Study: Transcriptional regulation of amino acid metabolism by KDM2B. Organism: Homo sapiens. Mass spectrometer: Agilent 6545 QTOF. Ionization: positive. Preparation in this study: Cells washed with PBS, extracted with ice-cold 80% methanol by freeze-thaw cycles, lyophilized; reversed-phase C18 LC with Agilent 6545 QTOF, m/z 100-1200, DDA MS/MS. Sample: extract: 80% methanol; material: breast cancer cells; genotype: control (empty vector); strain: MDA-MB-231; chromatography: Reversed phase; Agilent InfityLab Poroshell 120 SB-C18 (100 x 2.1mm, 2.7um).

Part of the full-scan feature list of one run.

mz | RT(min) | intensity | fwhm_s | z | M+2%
328.232 | 6.31 | 2.6e5 | 14 | 1 | -
263.142 | 6.33 | 1.1e6 | 4 | - | -
235.180 | 6.33 | 6.0e5 | 42 | - | -
185.080 | 6.33 | 2.2e5 | 78 | - | -
261.126 | 6.33 | 1.9e5 | 4 | - | -
304.175 | 6.34 | 4.6e5 | 26 | 1 | -
230.138 | 6.34 | 2.1e5 | 18 | - | -
907.485 | 6.34 | 2.1e5 | 4 | 1 | -
614.334 | 6.35 | 2.8e5 | 4 | 3 | -
520.237 | 6.36 | 2.8e5 | 4 | 2 | -
289.139 | 6.37 | 1.7e5 | 4 | - | -
232.117 | 6.37 | 1.6e5 | 24 | - | -
934.508 | 6.40 | 1.7e5 | 7 | 3 | -
304.191 | 6.41 | 1.3e6 | 5 | - | -
259.133 | 6.41 | 9.9e5 | 5 | - | -
256.115 | 6.41 | 7.3e5 | 5 | - | -
104.071 | 6.41 | 6.5e5 | 4 | - | -
202.107 | 6.41 | 6.5e5 | 5 | - | -
216.123 | 6.41 | 5.1e5 | 5 | - | -
349.194 | 6.41 | 4.1e5 | 5 | 2 | -
321.201 | 6.41 | 3.7e5 | 5 | - | -
333.049 | 6.41 | 2.2e5 | 5 | - | -
198.112 | 6.41 | 2.2e5 | 4 | - | -
479.180 | 6.41 | 2.1e5 | 4 | 1 | -
522.938 | 6.41 | 2.1e5 | 4 | 3 | -
1121.406 | 6.41 | 2.1e5 | 8 | 1 | 19
205.987 | 6.41 | 1.6e5 | 312 | - | -
318.085 | 6.42 | 2.2e5 | 4 | - | -
1121.208 | 6.42 | 2.1e5 | 35 | 1 | -
1121.608 | 6.42 | 1.8e5 | 29 | 1 | -
91.039 | 6.43 | 3.1e5 | 144 | - | -
1121.807 | 6.43 | 1.9e5 | 5 | 1 | 17
158.096 | 6.44 | 2.2e5 | 89 | - | -
1121.005 | 6.44 | 1.7e5 | 9 | 1 | -
364.702 | 6.46 | 8.3e5 | 6 | 2 | -
295.668 | 6.46 | 1.8e5 | 4 | 2 | -
701.333 | 6.50 | 7.5e5 | 4 | 2 | -
307.131 | 6.50 | 2.1e5 | 4 | - | -
235.180 | 6.51 | 7.5e5 | 14 | 1 | -
341.116 | 6.51 | 5.5e5 | 4 | 1 | 5
304.175 | 6.51 | 5.1e5 | 6 | - | -
786.163 | 6.51 | 3.3e5 | 9 | 1 | 8
166.985 | 6.51 | 3.3e5 | 137 | - | -
661.998 | 6.54 | 2.0e5 | 4 | 3 | -
502.324 | 6.56 | 5.0e5 | 4 | 1 | -
378.132 | 6.58 | 2.4e5 | 4 | 1 | -
392.181 | 6.59 | 8.9e5 | 4 | 1 | 3
703.713 | 6.60 | 3.8e5 | 4 | 3 | -
260.149 | 6.60 | 3.6e5 | 37 | - | -
180.101 | 6.60 | 1.7e5 | 41 | - | -
304.165 | 6.61 | 1.0e6 | 3 | 1 | -
297.126 | 6.61 | 5.7e5 | 4 | 1 | 7
332.206 | 6.61 | 4.9e5 | 32 | - | -
528.289 | 6.61 | 4.7e5 | 4 | - | -
528.038 | 6.61 | 3.9e5 | 4 | 2 | -
313.121 | 6.61 | 1.6e5 | 4 | - | -
364.186 | 6.62 | 2.3e5 | 4 | 1 | -
632.800 | 6.64 | 1.2e6 | 4 | 2 | -
270.190 | 6.64 | 1.9e5 | 5 | - | -
301.186 | 6.65 | 1.0e6 | 4 | 2 | -
311.126 | 6.65 | 4.7e5 | 5 | 1 | -
197.080 | 6.65 | 2.0e5 | 3 | - | -
253.164 | 6.65 | 1.8e5 | 4 | - | -
169.086 | 6.69 | 8.9e5 | 11 | - | -
663.386 | 6.69 | 5.2e5 | 4 | 2 | -
332.447 | 6.69 | 3.0e5 | 4 | - | -
158.012 | 6.69 | 1.9e5 | 6 | - | -
287.080 | 6.72 | 9.3e5 | 19 | - | -
480.220 | 6.72 | 1.9e5 | 4 | 2 | -
190.107 | 6.73 | 1.5e6 | 4 | - | -
144.102 | 6.73 | 3.5e5 | 4 | - | -
332.138 | 6.74 | 4.1e5 | 5 | - | -
149.117 | 6.74 | 3.5e5 | 5 | - | -
276.143 | 6.74 | 3.3e5 | 65 | - | -
415.228 | 6.74 | 2.0e5 | 4 | 1 | -
396.242 | 6.77 | 1.8e5 | 4 | 3 | -
109.065 | 6.78 | 2.7e5 | 14 | - | -
291.163 | 6.78 | 2.0e5 | 29 | - | -
395.726 | 6.78 | 1.8e5 | 6 | 1 | -
682.330 | 6.79 | 5.4e5 | 4 | 2 | -
333.165 | 6.79 | 1.9e5 | 4 | - | -
261.144 | 6.80 | 1.6e5 | 5 | - | -
188.128 | 6.81 | 2.8e5 | 47 | - | -
220.117 | 6.83 | 8.8e5 | 9 | 1 | -
111.080 | 6.83 | 3.5e5 | 67 | - | -
153.091 | 6.83 | 2.6e5 | 189 | - | -
311.126 | 6.84 | 4.6e5 | 5 | 1 | -
216.159 | 6.84 | 2.3e5 | 34 | - | -
307.131 | 6.85 | 3.0e5 | 5 | 1 | -
459.896 | 6.85 | 2.2e5 | 4 | 3 | -
689.340 | 6.85 | 2.0e5 | 4 | 2 | -
194.117 | 6.87 | 4.3e5 | 9 | - | -
320.206 | 6.87 | 2.7e5 | 36 | 1 | -
86.097 | 6.87 | 1.8e5 | 4 | - | -
202.053 | 6.87 | 1.6e5 | 3 | - | -
304.175 | 6.89 | 5.8e5 | 33 | 1 | -
332.206 | 6.89 | 4.4e5 | 14 | 1 | -
229.107 | 6.89 | 1.6e5 | 92 | - | -
197.006 | 6.89 | 1.6e5 | 150 | - | -
327.201 | 6.90 | 8.3e5 | 7 | 1 | -
358.207 | 6.90 | 4.3e5 | 6 | 1 | 29
290.159 | 6.91 | 1.4e6 | 30 | - | -
372.258 | 6.91 | 4.0e5 | 6 | 1 | -
609.273 | 6.91 | 2.2e5 | 4 | 1 | -
451.234 | 6.91 | 2.2e5 | 4 | 3 | -
388.233 | 6.91 | 1.6e5 | 6 | 1 | -
457.111 | 6.92 | 6.7e5 | 5 | 1 | -
640.133 | 6.92 | 5.0e5 | 6 | - | -
639.933 | 6.93 | 5.0e5 | 5 | - | -
799.662 | 6.93 | 4.8e5 | 5 | 2 | -
799.914 | 6.93 | 4.8e5 | 5 | - | -
202.086 | 6.93 | 4.2e5 | 4 | - | -
97.065 | 6.93 | 3.0e5 | 34 | - | -
639.733 | 6.93 | 2.5e5 | 6 | 1 | -
799.413 | 6.93 | 2.5e5 | 6 | 1 | -
461.255 | 6.93 | 1.9e5 | 4 | 2 | -
533.279 | 6.93 | 1.8e5 | 5 | 3 | -
640.333 | 6.95 | 3.0e5 | 6 | - | -
383.556 | 6.95 | 3.0e5 | 5 | 3 | -
533.445 | 6.95 | 2.4e5 | 6 | 3 | -
316.227 | 6.96 | 1.6e5 | 181 | - | -
262.164 | 6.97 | 6.8e5 | 67 | - | -
243.133 | 6.97 | 4.6e5 | 4 | - | -
248.149 | 6.97 | 4.0e5 | 108 | - | -
333.165 | 6.97 | 2.0e5 | 4 | - | -
280.175 | 6.97 | 1.7e5 | 6 | - | -
194.175 | 6.98 | 1.5e6 | 6 | 1 | -
166.144 | 6.98 | 8.8e5 | 5 | - | -
276.180 | 6.99 | 3.9e5 | 88 | - | -
131.106 | 6.99 | 3.7e5 | 6 | - | -
381.205 | 7.01 | 2.9e5 | 5 | 2 | -
95.086 | 7.02 | 5.6e5 | 11 | - | -
450.760 | 7.02 | 4.2e5 | 5 | 2 | -
347.698 | 7.02 | 1.9e5 | 5 | - | -
353.681 | 7.05 | 4.5e5 | 4 | 2 | -
423.253 | 7.05 | 1.9e5 | 5 | 2 | -
194.117 | 7.06 | 4.1e5 | 5 | - | -
232.154 | 7.06 | 3.7e5 | 43 | 1 | -
531.991 | 7.08 | 2.1e5 | 4 | 3 | -
472.276 | 7.08 | 1.8e5 | 4 | 1 | -
387.259 | 7.09 | 2.8e5 | 5 | - | -
166.086 | 7.09 | 2.1e5 | 4 | - | -
507.212 | 7.10 | 5.0e5 | 4 | 1 | -
192.102 | 7.10 | 3.2e5 | 28 | - | -
130.159 | 7.10 | 1.6e5 | 24 | - | -
302.206 | 7.11 | 8.4e5 | 4 | 1 | -
180.081 | 7.11 | 2.9e5 | 24 | - | -
149.117 | 7.15 | 1.4e6 | 5 | 1 | -
766.853 | 7.15 | 9.9e5 | 4 | 2 | -
364.189 | 7.15 | 7.4e5 | 4 | 1 | -
166.144 | 7.15 | 4.0e5 | 3 | - | -
643.692 | 7.15 | 3.1e5 | 5 | 3 | -
158.096 | 7.15 | 3.1e5 | 9 | - | -
483.273 | 7.15 | 2.7e5 | 5 | - | -
483.021 | 7.15 | 2.4e5 | 5 | 2 | -
601.365 | 7.15 | 2.3e5 | 5 | 1 | -
549.269 | 7.15 | 2.3e5 | 4 | 3 | -
295.128 | 7.15 | 1.9e5 | 4 | - | -
131.106 | 7.15 | 1.8e5 | 4 | - | -
568.048 | 7.15 | 1.6e5 | 5 | - | -
345.111 | 7.17 | 4.9e5 | 4 | - | -
721.355 | 7.17 | 2.5e5 | 4 | 2 | -
320.170 | 7.17 | 2.2e5 | 15 | 1 | -
951.486 | 7.17 | 2.0e5 | 4 | - | -
951.286 | 7.17 | 1.7e5 | 4 | - | -
457.264 | 7.18 | 5.0e5 | 6 | 1 | -
350.083 | 7.18 | 4.4e5 | 6 | 1 | 10
210.134 | 7.18 | 2.3e5 | 4 | - | -
792.906 | 7.18 | 2.0e5 | 4 | 2 | -
307.131 | 7.20 | 5.3e5 | 9 | 1 | -
890.453 | 7.20 | 1.7e5 | 6 | 3 | -
297.126 | 7.21 | 2.0e5 | 4 | 1 | -
366.166 | 7.22 | 4.6e5 | 5 | 1 | -
668.343 | 7.22 | 4.6e5 | 6 | 2 | -
668.092 | 7.22 | 3.5e5 | 6 | 2 | -
570.805 | 7.22 | 2.8e5 | 5 | - | -
166.086 | 7.22 | 2.2e5 | 22 | - | -
534.877 | 7.22 | 1.7e5 | 6 | - | -
306.190 | 7.23 | 6.6e5 | 44 | - | -
278.160 | 7.23 | 3.6e5 | 52 | - | -
109.101 | 7.23 | 2.8e5 | 9 | - | -
145.122 | 7.23 | 2.4e5 | 4 | - | -
570.554 | 7.23 | 1.8e5 | 4 | 2 | -
176.093 | 7.23 | 1.7e5 | 125 | - | -
257.114 | 7.24 | 5.7e5 | 4 | - | -
459.254 | 7.24 | 2.6e5 | 4 | 1 | 40
559.310 | 7.24 | 1.6e5 | 5 | - | -
213.159 | 7.24 | 1.6e5 | 29 | - | -
240.086 | 7.26 | 2.5e5 | 26 | - | -
138.091 | 7.26 | 2.2e5 | 39 | - | -
685.850 | 7.26 | 1.7e5 | 4 | 2 | -
465.377 | 7.26 | 1.6e5 | 175 | - | -
294.190 | 7.27 | 6.2e5 | 78 | - | -
254.102 | 7.27 | 4.3e5 | 4 | - | -
561.288 | 7.27 | 4.0e5 | 7 | - | -
561.489 | 7.27 | 3.4e5 | 6 | - | -
686.102 | 7.27 | 3.3e5 | 4 | - | -
467.908 | 7.27 | 2.6e5 | 6 | 3 | -
561.688 | 7.27 | 2.3e5 | 5 | - | -
467.741 | 7.27 | 1.8e5 | 6 | 3 | -
